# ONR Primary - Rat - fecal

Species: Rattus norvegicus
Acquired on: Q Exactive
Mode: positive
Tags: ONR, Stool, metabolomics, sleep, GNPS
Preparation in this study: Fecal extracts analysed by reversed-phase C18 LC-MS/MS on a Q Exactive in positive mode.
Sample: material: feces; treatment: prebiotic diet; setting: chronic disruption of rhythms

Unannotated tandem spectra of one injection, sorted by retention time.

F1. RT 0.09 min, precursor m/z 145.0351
strong (>30%): 84.9599 121.9662 122.0193
medium (5-30%): 97.0077 102.9705

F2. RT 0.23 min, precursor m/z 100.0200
strong (>30%): 58.9982 77.0086 82.0139
medium (5-30%): 56.9652 58.9538 59.9990 83.0145 95.0190

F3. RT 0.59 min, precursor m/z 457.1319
strong (>30%): 457.1315
medium (5-30%): 70.0655 72.0811 84.0808 105.9799 129.1025 130.9859 147.1122 242.8493 314.7707
weak (<5%): 57.9095

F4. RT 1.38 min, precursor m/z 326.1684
strong (>30%): 326.1681
medium (5-30%): 127.0646 156.0772 232.0298 308.0262
weak (<5%): 55.0165

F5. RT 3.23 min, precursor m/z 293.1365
strong (>30%): 293.1373
medium (5-30%): 59.9428 91.9150 115.8529 117.0173 121.0652 133.1011 168.1021

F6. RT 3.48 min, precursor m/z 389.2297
strong (>30%): 389.2328
weak (<5%): 54.9142 100.1216 216.9502 266.2631

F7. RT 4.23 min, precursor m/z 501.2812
strong (>30%): 501.2821
medium (5-30%): 63.4779 65.3893 91.9137 117.2538 130.4456
weak (<5%): 59.2870

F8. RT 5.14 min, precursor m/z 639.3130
strong (>30%): 224.0661 335.1346
medium (5-30%): 212.0656 225.0687 313.1544 315.1684 325.1531 336.1401 337.1487 347.1345
weak (<5%): 221.2706 292.7499

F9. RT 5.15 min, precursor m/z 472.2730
strong (>30%): 80.9480 431.2468 449.2574
medium (5-30%): 52.9734 65.0838 91.9129 119.0857 139.8666 222.9386 413.2401 450.2644 453.4746

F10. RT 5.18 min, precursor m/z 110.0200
strong (>30%): 87.0042
medium (5-30%): 67.0547 77.9990 96.0094
weak (<5%): 81.0701 88.0047

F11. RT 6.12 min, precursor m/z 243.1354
strong (>30%): 243.1358
weak (<5%): 65.9385

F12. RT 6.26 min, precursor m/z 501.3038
strong (>30%): 501.3031
weak (<5%): 71.4576 109.4105 110.7471 147.3532 209.0343 372.6245

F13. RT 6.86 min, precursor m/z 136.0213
strong (>30%): 136.0216
weak (<5%): 70.9421 71.0295 89.9377 91.0545 91.9141 95.0854 107.0856 109.9645 111.9682

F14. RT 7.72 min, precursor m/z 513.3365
strong (>30%): 361.2180 513.3389
medium (5-30%): 75.9021 90.9761 179.1043 193.0727 312.0135 471.3553
weak (<5%): 50.9479

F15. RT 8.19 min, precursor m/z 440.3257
strong (>30%): 440.3269
medium (5-30%): 90.9768 158.0343 305.2816
weak (<5%): 58.9477 81.0703 158.9638 159.0021 329.4062 396.7760 413.1252

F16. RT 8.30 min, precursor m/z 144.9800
strong (>30%): 121.9662
medium (5-30%): 62.9295 103.9556
weak (<5%): 144.9822

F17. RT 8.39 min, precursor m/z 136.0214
strong (>30%): 136.0217
weak (<5%): 82.8883

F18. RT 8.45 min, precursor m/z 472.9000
strong (>30%): 64.9778 200.9522
medium (5-30%): 90.9767 130.9313

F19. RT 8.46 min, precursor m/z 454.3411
strong (>30%): 454.3420
medium (5-30%): 172.0501
weak (<5%): 347.6538 410.2397

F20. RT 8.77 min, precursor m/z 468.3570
strong (>30%): 468.3577
medium (5-30%): 186.0653 305.2813
weak (<5%): 72.9005 74.9032 91.9100 128.9534 184.8888

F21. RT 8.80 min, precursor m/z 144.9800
strong (>30%): 121.9662
medium (5-30%): 62.9295 103.9556 144.9823

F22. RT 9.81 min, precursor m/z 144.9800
strong (>30%): 121.9662
medium (5-30%): 62.9295 103.9556 144.9822

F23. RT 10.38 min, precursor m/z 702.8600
strong (>30%): 90.9767 158.9642 226.9516
medium (5-30%): 362.9280
weak (<5%): 100.0290 368.2995

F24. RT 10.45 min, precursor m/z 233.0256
strong (>30%): 87.9771 104.0082 147.0140
medium (5-30%): 105.0036

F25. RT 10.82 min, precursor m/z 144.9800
strong (>30%): 121.9663
medium (5-30%): 62.9295 103.9557 144.9823

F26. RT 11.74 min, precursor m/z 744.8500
strong (>30%): 64.9778 200.9522
medium (5-30%): 336.9267
weak (<5%): 90.9768 158.9640 404.9142

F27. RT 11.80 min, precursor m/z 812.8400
strong (>30%): 64.9778 200.9523
medium (5-30%): 90.9768 158.9639 336.9269

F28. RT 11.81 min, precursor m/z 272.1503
strong (>30%): 148.0870 230.1400 272.1485
medium (5-30%): 124.0873 149.0715 189.1139 213.1135 231.1242 254.1406 255.1242
weak (<5%): 52.9293 64.9150 84.1026 190.0971

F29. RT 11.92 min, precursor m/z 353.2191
strong (>30%): 230.1401
medium (5-30%): 64.9779 80.9482 90.9769 124.0876 142.1897 148.0872 203.9943 272.2393 341.2578

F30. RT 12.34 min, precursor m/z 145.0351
strong (>30%): 121.9662 122.0193
medium (5-30%): 62.9295 84.9598 97.0076
weak (<5%): 103.9557
